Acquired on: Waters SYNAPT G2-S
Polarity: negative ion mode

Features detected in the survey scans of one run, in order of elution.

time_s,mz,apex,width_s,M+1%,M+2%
604,458.859,6.4e2,80,-,-
604,432.189,4.8e2,48,-,-
604,141.923,4.5e2,45,-,-
604,824.709,4.4e2,53,-,-
604,385.932,3.7e2,96,-,-
604,834.739,3.1e2,89,-,-
604,220.953,2.6e2,20,-,-
604,688.745,1.6e2,36,-,-
604,184.863,1.5e2,52,-,-
609,333.130,1.0e3,35,30,-
609,298.152,5.4e2,36,-,-
609,142.927,3.5e2,85,-,-
609,244.974,2.5e2,200,-,-
612,201.858,4.5e2,108,-,-
612,804.708,2.5e2,45,-,-
612,172.957,2.4e2,81,-,-
612,196.903,2.0e2,23,-,-
612,806.643,2.0e2,41,-,-
617,101.934,9.9e2,100,-,-
617,145.923,6.2e2,76,-,-
617,584.786,5.8e2,25,-,-
617,312.832,5.1e2,91,-,-
617,788.753,5.1e2,53,-,-
617,410.856,4.7e2,32,-,-
617,142.930,3.9e2,32,-,-
617,102.932,3.8e2,113,-,-
617,698.774,3.2e2,44,-,-
617,364.855,3.2e2,155,-,-
617,558.783,2.8e2,28,-,-
617,678.698,2.7e2,40,-,-
617,476.830,2.7e2,28,-,-
617,842.755,2.2e2,43,-,-
617,238.811,2.1e2,32,-,-
617,512.869,1.7e2,25,-,-
620,626.777,5.8e2,93,-,-
620,280.896,5.3e2,64,-,-
620,516.810,3.3e2,43,-,-
620,606.857,2.5e2,64,-,-
625,500.831,9.3e2,51,-,-
625,846.709,6.0e2,33,-,-
625,578.773,3.9e2,56,-,-
625,296.869,2.7e2,81,-,-
625,444.882,2.2e2,76,-,-
629,762.744,5.9e2,45,-,-
629,213.014,5.9e2,56,-,-
629,544.817,3.4e2,129,-,-
629,238.813,3.0e2,68,-,-
629,460.857,2.9e2,60,-,-
629,816.759,2.8e2,56,-,-
629,428.952,2.2e2,43,-,-
629,365.134,2.2e2,32,-,-
629,746.685,2.1e2,45,-,-
629,815.678,1.8e2,20,-,-
632,178.050,1.3e3,289,-,-
632,374.901,8.4e2,144,-,-
632,322.888,6.4e2,80,-,-
632,694.758,6.3e2,60,-,-
632,568.826,5.0e2,69,-,-
632,652.769,4.8e2,53,-,-
632,328.807,3.9e2,73,-,-
632,406.846,3.7e2,40,-,-
632,250.964,3.1e2,60,-,-
632,360.969,2.7e2,81,-,-
632,114.989,2.2e2,48,-,-
632,277.066,1.6e2,28,-,-
637,736.731,5.3e2,56,-,-
637,820.691,3.2e2,28,-,-
637,237.943,3.1e2,81,-,-
640,318.948,3.6e2,107,-,-
640,748.774,2.8e2,96,-,-
640,808.733,1.5e2,32,-,-
645,720.756,4.5e2,48,-,-
648,308.912,5.8e2,93,-,-
648,134.060,4.1e2,96,-,-
648,722.762,4.0e2,68,-,-
648,271.062,3.8e2,73,-,-
648,138.019,3.5e2,91,-,-
648,432.837,2.3e2,25,-,-
648,822.689,2.2e2,33,-,-
648,101.925,1.4e2,36,-,-
653,432.853,4.9e2,76,-,-
653,710.741,3.7e2,60,-,-
653,586.793,1.9e2,28,-,-
653,396.887,1.8e2,36,-,-
653,653.788,1.8e2,28,-,-
657,824.795,7.0e2,72,-,-
657,246.037,4.1e2,121,-,-
657,494.814,3.3e2,60,-,-
657,453.919,2.9e2,60,46,-
657,841.762,2.2e2,48,-,-
657,832.774,1.7e2,31,-,-
660,696.759,3.4e2,56,-,-
660,754.710,2.8e2,25,-,-
660,328.899,2.1e2,63,-,-
660,181.991,1.7e2,31,-,-
665,553.848,3.8e2,36,-,-
665,256.901,2.4e2,51,-,-
665,136.863,1.6e2,69,-,-
665,809.711,1.6e2,36,-,-
668,794.693,3.5e2,84,-,-
668,179.054,3.2e2,137,-,-
668,689.823,2.7e2,96,-,-
668,836.673,2.6e2,44,-,-
668,376.899,2.4e2,59,-,-
668,489.269,2.2e2,48,-,-
668,233.153,2.1e2,64,-,-
668,637.812,1.6e2,44,-,-
668,206.987,1.5e2,25,-,-
668,840.674,1.4e2,23,-,-
673,402.906,5.4e2,20,-,-
673,736.727,2.9e2,28,-,-
673,796.703,2.9e2,40,-,-
673,485.869,2.8e2,44,-,-
673,312.834,2.6e2,33,-,-
673,168.988,2.0e2,59,-,-
673,596.829,1.9e2,69,-,-
676,486.859,4.3e2,43,-,-
676,600.769,4.3e2,51,-,-
676,538.875,4.1e2,71,-,-
676,758.805,3.1e2,59,-,-
676,652.764,2.7e2,36,-,-
676,798.700,2.6e2,79,-,-
676,831.709,2.4e2,36,-,-
676,835.744,2.0e2,48,66,-
676,225.953,1.9e2,16,-,-
676,181.071,1.7e2,56,-,-
676,844.741,1.5e2,36,-,-
681,804.715,6.1e2,40,-,-
681,209.078,4.3e2,36,-,-
681,673.846,2.0e2,36,-,-
681,428.956,1.5e2,25,-,-
681,805.731,1.4e2,60,-,-
685,278.968,2.9e2,36,-,-
685,841.768,2.8e2,36,-,-
685,294.179,2.8e2,72,-,-
685,658.722,1.4e2,25,-,-
688,448.826,2.9e2,28,-,-
688,816.761,2.6e2,64,-,-
688,485.874,2.3e2,40,-,-
688,668.762,2.2e2,56,-,-
693,848.743,2.6e2,28,-,-
693,290.857,2.6e2,31,-,-
693,408.845,2.1e2,88,-,-
693,817.722,2.0e2,31,-,-
693,185.005,2.0e2,48,-,-
696,381.226,8.2e2,31,-,-
696,764.746,4.3e2,201,-,-
696,486.863,3.8e2,33,-,-
696,823.739,2.5e2,36,-,-
696,796.737,2.0e2,56,-,-
696,167.032,1.8e2,49,-,-
701,292.983,4.1e2,59,-,-
701,654.776,3.9e2,31,-,-
701,453.914,2.8e2,31,-,-
701,653.787,2.0e2,33,-,-
701,376.938,1.8e2,49,-,-
701,578.768,1.7e2,21,-,-
701,790.788,1.6e2,23,-,-
704,266.931,3.2e2,56,-,-
704,762.758,2.6e2,16,-,-
704,712.726,2.3e2,59,-,-
704,154.996,2.3e2,71,-,-
704,195.062,1.9e2,31,-,-
704,767.761,1.3e2,31,-,-
709,600.761,4.0e2,79,-,-
709,796.684,2.5e2,23,-,-
709,442.797,2.0e2,28,-,-
709,824.742,1.7e2,60,-,-
709,786.769,1.5e2,36,-,-
713,476.829,4.6e2,25,-,-
713,758.801,3.7e2,15,-,-
713,220.952,3.3e2,76,-,-
713,187.096,3.1e2,129,-,-
713,806.766,2.6e2,76,-,-
713,114.990,2.3e2,40,-,-
713,810.818,1.4e2,28,-,-
716,311.198,1.8e2,28,-,-
721,822.694,3.2e2,129,-,-
721,165.041,2.8e2,168,-,-
721,578.853,2.0e2,56,-,-
721,305.078,1.7e2,51,-,-
721,664.816,1.4e2,28,-,-
724,470.890,3.8e2,61,-,-
724,233.971,2.9e2,89,-,-
724,839.716,2.4e2,33,-,-
724,754.721,2.2e2,31,-,-
729,129.975,6.6e2,40,-,-
729,254.903,5.4e2,112,-,-
729,389.156,3.3e2,31,-,-
733,360.968,3.0e2,112,-,-
733,790.798,2.1e2,44,-,-
733,741.832,1.6e2,48,-,-
733,172.957,1.6e2,48,-,-
733,812.708,1.5e2,36,-,-
737,820.689,5.9e2,25,-,-
737,752.717,3.0e2,44,-,-
737,528.836,2.1e2,36,-,-
737,444.926,1.8e2,31,-,-
737,417.877,1.6e2,76,-,-
737,173.081,1.3e2,15,-,-
741,773.776,3.9e2,69,-,-
741,768.691,2.3e2,79,-,-
741,782.732,2.2e2,44,-,-
741,376.897,2.1e2,81,-,-
744,644.746,3.1e2,116,-,-
749,485.867,3.3e2,51,-,-
749,278.968,2.1e2,51,-,-
749,842.713,1.4e2,44,-,-
749,257.046,1.3e2,44,-,-
752,196.022,5.0e2,28,-,-
752,836.674,3.8e2,56,-,-
752,265.947,3.5e2,32,-,-
752,747.765,2.7e2,43,-,-
752,274.881,2.4e2,40,-,-
752,810.671,2.4e2,101,-,-
752,144.045,2.3e2,76,-,-
752,142.927,1.9e2,32,-,-
752,237.034,1.4e2,28,-,-
757,662.813,4.3e2,21,-,-
757,240.925,3.3e2,44,-,-
757,782.718,2.6e2,148,-,-
757,576.763,2.5e2,36,-,-
757,792.754,2.2e2,25,-,-
757,297.149,1.8e2,36,-,-
757,826.725,1.7e2,43,-,-
757,351.212,1.5e2,28,-,-
761,213.013,9.8e2,56,-,-
761,379.150,8.0e2,52,31,-
761,425.251,5.0e2,40,-,-
761,805.724,4.7e2,44,-,-
761,246.036,4.0e2,53,-,-
761,670.749,3.5e2,28,-,-
761,796.692,3.3e2,80,-,-
761,180.922,3.0e2,64,-,-
761,653.785,3.0e2,20,-,-
761,658.724,2.6e2,49,-,-
761,754.754,2.5e2,44,-,-
761,833.740,2.3e2,72,-,-
761,728.700,2.2e2,28,-,-
761,823.710,1.8e2,36,-,-
761,120.057,1.7e2,48,-,-
765,279.160,1.3e3,28,-,-
765,321.207,1.3e3,36,21,-
765,491.349,4.3e2,84,-,-
765,213.036,3.7e2,51,-,-
765,726.707,3.4e2,76,-,-
765,684.732,3.1e2,140,-,-
765,602.769,2.7e2,48,-,-
765,821.706,2.4e2,48,-,-
765,444.929,1.5e2,28,-,-
769,157.011,7.1e2,237,-,-
769,738.745,3.0e2,35,-,-
769,377.158,2.8e2,28,-,-
769,689.811,2.3e2,40,-,-
769,151.012,2.1e2,88,-,-
769,618.746,2.1e2,36,-,-
769,580.900,1.9e2,28,-,-
772,816.754,3.9e2,41,-,-
772,142.996,3.9e2,56,-,-
772,758.799,3.2e2,61,-,-
772,137.024,3.1e2,28,-,-
772,197.990,3.0e2,88,-,-
772,422.822,2.8e2,76,-,-
772,574.765,2.8e2,81,-,-
772,360.970,2.5e2,53,-,-
772,190.928,1.7e2,16,-,-
772,562.801,1.6e2,28,-,-
772,638.817,1.3e2,25,-,-
777,351.216,6.5e2,28,-,-
777,364.864,5.4e2,53,-,-
777,586.790,3.2e2,68,-,-
777,448.824,2.2e2,44,-,-
780,128.959,5.7e2,91,-,-
780,121.030,4.2e2,108,-,-
780,485.863,3.6e2,20,-,-
780,417.879,2.5e2,28,-,-
780,834.731,2.2e2,33,-,-
780,173.080,1.5e2,20,-,-
785,138.019,4.8e2,32,-,-
785,165.979,1.6e2,23,-,-
789,135.894,5.4e2,65,-,-
793,136.891,1.4e3,109,-,-
793,432.849,1.2e3,80,-,-
793,736.738,1.2e3,71,-,-
793,129.976,1.1e3,76,-,-
793,780.726,8.5e2,17,-,-
793,516.808,7.9e2,28,-,-
793,806.724,7.4e2,20,-,-
793,637.812,6.8e2,15,-,-
793,705.795,6.6e2,20,-,-
793,502.834,6.0e2,40,-,-
793,558.791,5.6e2,23,-,-
793,789.764,5.4e2,20,-,-
793,724.853,5.2e2,17,-,-
793,794.692,5.2e2,32,-,-
793,501.845,4.6e2,17,-,-
793,721.774,4.4e2,20,-,-
793,307.190,4.2e2,60,-,-
793,823.747,4.0e2,23,-,-
793,560.791,3.8e2,15,-,-
793,265.948,3.6e2,23,-,-
793,349.905,3.6e2,43,-,-
793,748.818,3.4e2,15,-,-
793,808.769,3.4e2,20,-,-
793,518.808,3.3e2,37,-,-
793,838.673,2.9e2,56,-,-
793,839.713,2.6e2,52,-,-
797,196.946,1.2e3,80,-,-
797,584.794,1.2e3,43,-,-
797,790.749,1.2e3,15,-,-
797,486.861,1.2e3,15,-,-
797,638.806,1.1e3,15,-,-
797,570.818,1.1e3,15,-,-
797,722.765,9.1e2,35,-,-
797,280.905,8.8e2,91,-,-
797,668.753,8.7e2,25,-,-
797,626.777,8.5e2,15,-,-
797,474.833,7.3e2,96,-,-
797,553.852,6.8e2,15,-,-
797,696.758,6.7e2,15,-,-
797,738.735,6.6e2,25,-,-
797,680.787,6.5e2,12,-,-
797,401.907,6.2e2,35,-,-
797,350.889,6.0e2,33,-,-
797,848.706,5.9e2,41,-,-
797,406.848,5.7e2,52,-,-
797,324.885,4.7e2,45,-,-
797,628.776,4.7e2,43,-,-
797,544.817,4.4e2,24,-,-
797,256.901,3.4e2,35,-,-
797,250.962,3.4e2,20,-,-
797,670.757,3.3e2,23,-,-
797,197.962,3.2e2,104,-,-
797,802.754,2.8e2,35,-,-
797,125.928,2.4e2,48,-,-
797,172.941,2.1e2,63,-,-
797,724.763,2.0e2,40,-,-
800,752.717,4.9e2,40,-,-
800,206.897,2.0e2,69,-,-
805,114.989,1.1e3,20,-,-
809,150.915,1.5e3,28,-,-
809,149.994,9.8e2,48,-,-
809,136.863,9.5e2,28,-,-
809,135.970,9.1e2,25,-,-
809,353.196,5.3e2,32,-,-
809,196.920,5.3e2,16,-,-
809,258.914,4.8e2,31,-,-
814,288.615,1.3e3,13,-,-
814,168.989,1.1e3,25,-,-
814,224.061,1.1e3,16,-,-
814,166.924,8.9e2,13,-,-
814,184.876,6.4e2,20,-,-
814,172.865,3.4e2,13,-,-
817,245.065,6.7e2,16,-,-
817,265.826,5.9e2,28,-,-
817,185.883,5.7e2,44,-,-
817,187.881,4.3e2,12,-,-
817,394.885,4.0e2,48,-,-
817,279.853,4.0e2,64,-,-
822,143.935,9.5e2,28,-,-
822,291.880,8.8e2,48,-,-
822,263.863,8.5e2,33,-,-
822,323.851,8.3e2,40,-,-
822,326.900,6.3e2,25,-,-
822,391.838,5.9e2,64,-,-
822,339.824,4.9e2,20,-,-
822,227.893,4.8e2,12,-,-
822,308.860,3.3e2,28,-,-
822,660.699,2.7e2,41,-,-
822,221.875,2.2e2,20,-,-
825,488.821,1.2e3,36,-,-
825,482.803,8.8e2,16,-,-
825,161.925,7.4e2,48,-,-
825,294.827,6.6e2,36,-,-
825,218.867,6.6e2,28,-,-
825,229.873,5.8e2,40,-,-
825,233.929,5.6e2,33,-,-
825,359.864,5.4e2,67,-,-
825,225.896,5.3e2,31,-,-
825,443.823,5.1e2,44,-,-
825,375.839,4.6e2,40,-,-
825,776.623,4.2e2,36,-,-
825,550.793,3.6e2,23,-,-
825,227.883,3.4e2,59,-,-
825,285.906,3.3e2,72,-,-
825,475.790,3.3e2,25,-,-
825,379.812,3.1e2,12,-,-
825,495.733,2.9e2,43,-,-
825,281.850,2.8e2,31,-,-
825,410.807,2.7e2,33,-,-
825,222.843,2.6e2,40,-,-
825,190.873,2.5e2,28,-,-
825,416.839,2.4e2,33,-,-
825,329.833,2.1e2,36,-,-
825,505.791,2.0e2,20,-,-
825,346.796,2.0e2,23,-,-
825,591.714,1.8e2,20,-,-
825,741.723,1.6e2,36,-,-
829,167.917,1.2e3,51,-,-
829,365.881,1.1e3,48,-,-
